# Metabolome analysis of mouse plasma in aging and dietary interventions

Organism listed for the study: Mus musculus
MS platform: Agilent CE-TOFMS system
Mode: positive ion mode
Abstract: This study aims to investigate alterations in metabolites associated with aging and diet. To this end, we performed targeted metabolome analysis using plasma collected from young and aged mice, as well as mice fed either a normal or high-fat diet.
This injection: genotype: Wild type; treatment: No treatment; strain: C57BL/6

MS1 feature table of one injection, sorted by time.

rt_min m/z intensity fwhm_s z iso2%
49.32 297.238 2.7e3 9 - -
49.34 66.159 1.2e4 6 - -
49.34 84.076 2.5e3 311 - -
49.34 197.229 2.4e3 125 - -
49.35 65.864 1.1e4 5 - -
49.36 162.995 4.7e3 31 - -
49.36 66.634 4.4e3 4 - -
49.36 66.719 3.8e3 9 - -
49.37 135.002 6.0e3 11 - -
49.39 66.024 8.7e3 8 - -
49.41 182.033 3.1e3 11 - -
49.44 67.180 3.6e3 4 - -
49.45 125.039 3.4e3 528 - -
49.47 425.219 7.2e3 66 - -
49.47 93.053 3.2e3 12 - -
49.48 87.080 2.6e3 41 - -
49.50 297.245 2.8e3 11 - -
49.52 162.995 4.0e3 11 - -
49.52 68.021 3.8e3 17 - -
49.54 135.002 5.9e3 14 - -
49.54 182.038 2.9e3 4 - -
49.55 151.095 3.6e3 7 - -
49.55 67.218 3.0e3 5 - -
49.58 83.149 2.9e3 13 - -
49.62 487.365 3.1e3 4 - -
49.62 297.238 2.5e3 7 - -
49.69 93.052 3.6e3 21 - -
49.71 97.202 2.5e3 7 - -
49.72 66.159 1.2e4 7 - -
49.72 66.028 8.8e3 3 - -
49.72 151.090 4.0e3 8 - -
49.74 66.243 8.0e3 5 - -
49.74 116.996 5.5e3 4 - -
49.75 68.020 4.3e3 11 - -
49.75 66.690 4.0e3 8 - -
49.75 67.313 2.5e3 13 - -
49.77 165.058 3.7e3 65 - -
49.79 93.049 3.4e3 7 - -
49.79 182.033 2.8e3 13 - -
49.81 66.356 6.1e3 5 - -
49.81 151.090 4.0e3 7 - -
49.81 66.954 3.2e3 6 - -
49.84 182.038 3.1e3 23 - -
49.85 311.254 4.0e3 11 - -
49.86 66.394 5.8e3 7 - -
49.90 68.020 4.3e3 49 - -
49.90 67.162 3.3e3 9 - -
49.90 61.041 2.6e3 179 - -
49.91 117.010 2.9e3 15 - -
49.92 66.888 3.4e3 7 - -
49.94 65.996 8.6e3 7 - -
49.94 151.095 3.7e3 6 - -
49.94 74.135 2.6e3 9 - -
49.96 311.260 3.6e3 5 - -
49.97 65.968 9.1e3 7 - -
49.97 64.019 4.3e3 21 - -
49.97 67.342 2.6e3 5 - -
49.98 66.869 3.3e3 7 - -
49.99 67.181 3.1e3 5 - -
50.00 66.160 1.2e4 5 - -
50.00 66.558 4.9e3 5 - -
50.01 355.281 6.4e3 259 - -
50.02 93.049 3.5e3 5 - -
50.02 51.106 2.6e3 45 - -
50.05 67.314 2.5e3 7 - -
50.06 135.002 6.5e3 13 - -
50.06 116.996 6.2e3 16 - -
50.07 162.995 5.0e3 29 - -
50.08 66.455 5.3e3 5 - -
50.09 66.531 4.6e3 7 - -
50.09 413.330 3.2e3 9 1 -
50.11 97.211 2.6e3 13 - -
50.12 68.998 6.0e3 284 - -
50.16 93.053 3.2e3 10 - -
50.17 134.997 5.2e3 5 - -
50.18 66.483 5.3e3 6 - -
50.18 67.162 3.4e3 7 - -
50.20 64.016 4.0e3 4 - -
50.22 116.986 4.6e3 3 - -
50.25 67.219 2.8e3 5 - -
50.25 68.071 2.5e3 9 - -
50.27 67.252 2.8e3 6 - -
50.28 66.230 7.8e3 5 - -
50.28 134.997 5.6e3 5 - -
50.28 162.990 4.1e3 9 - -
50.29 66.539 5.0e3 7 - -
50.30 164.984 2.5e3 33 - -
50.31 66.738 3.9e3 5 - -
50.31 67.025 3.2e3 10 - -
50.31 297.245 2.4e3 17 - -
50.32 116.997 5.4e3 14 - -
50.32 93.052 3.8e3 57 - -
50.32 135.022 3.0e3 5 - -
50.32 97.211 2.5e3 9 - -
50.35 66.804 3.6e3 4 - -
50.35 66.851 3.5e3 3 - -
50.35 66.888 3.5e3 7 - -
50.39 151.090 4.0e3 16 - -
50.39 297.238 2.5e3 6 - -
50.41 66.493 5.1e3 10 - -
50.42 66.728 4.0e3 5 - -
50.45 87.081 2.4e3 14 - -
50.46 116.986 4.9e3 13 - -
50.46 162.995 3.6e3 15 - -
50.46 67.025 3.1e3 6 - -
50.47 134.997 5.4e3 3 - -
50.48 67.162 3.6e3 6 - -
50.49 65.944 9.3e3 7 - -
50.50 97.171 6.0e3 142 - -
50.50 83.149 3.1e3 15 - -
50.51 65.846 1.1e4 7 - -
50.52 135.002 5.6e3 25 - -
50.54 162.990 4.1e3 4 - -
50.54 93.049 3.4e3 5 - -
50.58 66.851 3.8e3 5 - -
50.58 68.071 2.6e3 6 - -
50.62 66.747 4.0e3 9 - -
50.64 311.254 4.7e3 39 - -
50.69 66.469 5.3e3 4 - -
50.69 66.917 3.7e3 4 - -
50.74 66.028 8.4e3 7 - -
50.75 66.160 1.3e4 13 - -
50.75 297.245 2.7e3 29 - -
50.76 151.089 4.2e3 26 - -
50.80 297.238 2.5e3 5 - -
50.81 68.023 3.8e3 10 - -
50.82 65.714 1.5e4 8 - -
50.82 66.024 8.4e3 5 - -
50.85 66.000 8.7e3 7 - -
50.85 116.996 5.4e3 3 - -
50.87 65.864 1.0e4 3 - -
50.87 162.990 3.4e3 7 - -
50.89 66.196 9.6e3 7 - -
50.89 68.997 5.1e3 5 - -
50.89 311.254 4.3e3 3 - -
50.91 182.032 3.3e3 96 - -
50.95 116.986 4.4e3 7 - -
50.95 151.095 3.6e3 9 - -
50.96 66.540 4.8e3 5 - -
50.98 66.615 4.7e3 9 - -
50.99 68.019 4.1e3 21 - -
50.99 385.291 2.6e3 27 - -
50.99 67.328 2.5e3 7 - -
51.00 167.019 2.4e4 61 - -
51.00 64.022 3.6e3 5 - -
51.01 66.281 7.1e3 6 - -
51.01 162.990 4.2e3 11 - -
51.02 487.358 3.2e3 115 - -
51.02 83.149 2.9e3 18 - -
51.02 297.239 2.6e3 5 - -
51.04 151.089 3.9e3 9 - -
51.06 67.219 3.0e3 5 - -
51.06 297.245 2.5e3 9 - -
51.07 67.025 3.2e3 13 - -
51.10 162.995 3.9e3 11 - -
51.10 67.162 3.6e3 4 - -
51.10 151.095 3.5e3 5 - -
51.10 67.313 2.6e3 13 - -
51.14 65.873 1.1e4 5 - -
51.14 135.002 6.4e3 5 - -
51.18 151.090 3.7e3 6 - -
51.19 66.455 5.5e3 5 - -
51.21 66.319 6.7e3 7 - -
51.21 311.260 4.7e3 25 1 -
51.25 65.514 2.4e4 7 - -
51.25 66.841 3.6e3 6 - -
51.25 385.290 2.4e3 15 - -
51.26 66.390 5.9e3 5 - -
51.27 162.990 5.0e3 13 - -
51.28 135.002 6.8e3 33 - -
51.29 93.052 3.4e3 81 - -
51.32 107.069 3.8e3 6 - -
51.32 51.106 2.6e3 52 - -
51.34 66.159 1.2e4 7 - -
51.35 311.254 5.0e3 63 - -
51.38 134.997 5.6e3 5 - -
51.38 66.615 4.4e3 9 - -
51.40 66.648 4.1e3 4 - -
51.40 66.982 3.2e3 5 - -
51.42 83.149 2.9e3 15 - -
51.44 66.917 3.2e3 5 - -
51.45 67.294 2.6e3 5 - -
51.45 385.290 2.6e3 4 - -
51.46 67.200 2.9e3 4 - -
51.46 87.080 2.6e3 49 - -
51.49 64.980 2.7e3 7 - -
51.52 66.277 7.2e3 5 - -
51.55 66.418 5.8e3 5 - -
51.55 66.804 3.6e3 5 - -
51.56 66.206 8.9e3 6 - -
51.58 66.159 1.3e4 5 - -
51.61 167.019 2.3e4 29 - -
51.61 116.996 5.8e3 22 - -
51.62 162.995 3.9e3 11 - -
51.65 182.037 3.0e3 11 - -
51.68 67.025 3.3e3 7 - -
51.69 182.032 3.1e3 9 - -
51.69 385.290 2.7e3 9 - -
51.70 97.212 3.6e3 8 - -
51.71 68.075 2.5e3 7 - -
